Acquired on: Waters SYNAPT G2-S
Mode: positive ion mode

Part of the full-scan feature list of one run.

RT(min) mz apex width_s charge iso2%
14.57 114.965 5.8e2 16 - -
14.57 127.979 5.3e2 5 - -
14.59 174.090 5.4e2 11 - -
14.60 135.079 2.2e3 3 - -
14.60 134.071 1.4e3 11 - -
14.60 133.064 8.2e2 4 - -
14.60 170.985 4.8e2 43 - -
14.62 111.092 1.2e3 10 - -
14.64 261.131 1.5e4 10 - -
14.64 277.104 1.6e3 7 - -
14.65 227.175 2.9e4 4 1 1
14.65 249.157 1.7e4 9 1 -
14.65 113.964 1.0e4 11 - -
14.65 209.165 3.9e3 4 - -
14.65 141.959 3.8e3 5 - -
14.65 139.988 2.1e3 5 - -
14.65 239.149 1.9e3 8 - -
14.65 193.930 1.8e3 10 - -
14.65 159.969 1.5e3 5 - -
14.65 100.112 1.4e3 16 - -
14.65 128.951 1.1e3 10 - -
14.65 284.206 1.1e3 6 1 -
14.65 141.983 8.9e2 15 - -
14.65 171.099 7.9e2 5 - -
14.65 266.134 7.6e2 11 - -
14.65 344.227 6.8e2 9 - -
14.65 111.968 5.9e2 15 - -
14.65 296.844 4.5e2 15 1 -
14.69 133.064 8.8e2 5 - -
14.69 219.174 7.1e2 5 - -
14.72 118.967 7.0e2 11 - -
14.72 111.092 6.1e2 5 - -
14.73 265.131 5.5e3 11 - -
14.73 209.951 6.6e2 17 - -
14.73 137.964 5.4e2 11 - -
14.75 207.985 5.0e2 20 - -
14.75 267.130 4.6e2 13 - -
14.78 131.082 1.1e3 5 1 -
14.78 133.064 7.8e2 4 - -
14.78 250.118 6.2e2 4 - -
14.78 155.093 4.9e2 7 - -
14.80 111.092 1.2e3 4 - -
14.82 209.165 3.0e3 5 - -
14.82 193.930 1.7e3 5 - -
14.83 227.175 2.5e4 5 1 -
14.86 133.064 6.8e2 5 - -
14.88 219.174 5.4e2 10 - -
14.91 249.157 1.2e4 6 - -
14.91 139.988 2.0e3 5 - -
14.91 191.941 1.8e3 5 - -
14.91 193.930 1.6e3 5 - -
14.91 100.112 9.0e2 5 - -
14.91 140.068 6.3e2 6 - -
14.93 227.175 2.1e4 5 1 -
14.93 141.959 3.9e3 5 - -
14.93 209.165 2.5e3 5 - -
14.93 116.972 1.7e3 5 - -
14.93 159.969 1.6e3 5 - -
14.93 156.042 1.5e3 7 - -
14.93 127.979 4.5e2 22 - -
